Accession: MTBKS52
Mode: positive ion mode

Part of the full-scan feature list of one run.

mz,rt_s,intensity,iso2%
100.012,819,1.9e1,-
137.966,819,1.3e1,-
108.954,819,7.1e0,-
101.071,819,3.6e1,-
795.567,819,1.2e1,-
114.016,820,1.3e1,-
137.986,820,8.1e0,-
108.019,820,1.2e1,-
112.517,821,5.1e1,-
110.524,821,1.3e1,-
109.519,821,8.1e0,-
178.982,821,9.1e0,-
536.538,822,1.4e1,-
130.977,822,5.6e0,-
137.971,823,2.1e1,-
158.965,823,5.1e1,-
156.997,824,1.9e1,-
487.310,824,1.1e1,-
101.004,824,9.8e0,-
102.091,824,8.1e0,-
131.531,824,6.1e0,-
113.017,824,6.1e1,-
115.973,824,1.4e1,-
566.551,824,1.1e1,-
119.011,824,5.1e0,-
141.968,826,8.8e1,-
172.969,826,1.2e1,-
304.901,826,7.1e0,-
596.677,826,1.1e1,-
112.522,827,5.2e1,-
165.984,827,3.2e1,-
590.563,827,1.5e1,-
618.606,827,1.4e1,-
143.967,828,7.9e1,-
578.523,828,1.5e1,-
389.808,828,1.0e1,-
245.929,829,7.6e0,-
111.520,829,7.8e1,-
114.020,829,1.6e1,-
140.001,830,4.8e1,-
